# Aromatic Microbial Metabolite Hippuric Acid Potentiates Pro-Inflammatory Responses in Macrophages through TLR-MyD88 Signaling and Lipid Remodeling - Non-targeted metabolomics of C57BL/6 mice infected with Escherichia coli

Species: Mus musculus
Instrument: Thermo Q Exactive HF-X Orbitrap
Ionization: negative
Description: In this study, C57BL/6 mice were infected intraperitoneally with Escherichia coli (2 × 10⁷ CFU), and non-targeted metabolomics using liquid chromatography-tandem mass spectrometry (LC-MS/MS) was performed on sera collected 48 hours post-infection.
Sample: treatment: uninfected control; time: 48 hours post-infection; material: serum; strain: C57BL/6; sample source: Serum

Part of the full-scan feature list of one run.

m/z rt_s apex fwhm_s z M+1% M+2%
870.117 493 2.6e5 7 - - -
113.024 494 1.5e6 5 - - -
175.025 494 1.3e6 11 - - -
76.970 494 1.0e6 9 - - -
966.798 494 7.6e5 12 - - -
179.056 496 2.9e6 6 - - -
191.020 496 2.2e6 5 - - -
129.019 496 2.0e6 5 - - -
123.902 496 1.2e6 17 - - -
966.241 496 4.3e5 9 3 220 -
217.030 497 1.5e6 6 - - -
171.139 497 1.0e6 5 - - -
966.464 497 8.9e5 14 - - -
143.035 497 7.9e5 8 - - -
966.352 497 7.6e5 11 3 145 -
125.900 497 4.3e5 33 - - -
869.616 497 3.6e5 9 - - -
174.017 498 2.5e6 6 - - -
966.909 498 5.6e5 14 - - -
870.217 498 2.6e5 10 - - -
147.030 499 4.1e6 7 - - -
101.024 499 3.1e6 6 - - -
161.046 499 2.8e6 5 - - -
84.009 499 2.3e6 35 - - -
237.125 499 2.2e6 19 - - -
96.977 499 6.3e5 106 - - -
125.899 499 2.8e5 32 - - -
219.176 500 4.3e6 36 - - -
93.035 500 4.3e6 7 - - -
91.022 500 3.1e6 24 - - -
143.108 500 2.4e6 9 - - -
121.030 500 2.1e6 31 - - -
98.967 500 1.2e6 19 - - -
76.970 500 1.1e6 9 - - -
369.121 500 5.3e5 7 - - -
353.090 500 4.2e5 9 - - -
239.140 500 4.1e5 59 - - -
967.132 500 2.6e5 12 - - -
138.020 501 3.4e6 34 - - -
361.008 501 1.5e6 11 1 8 7
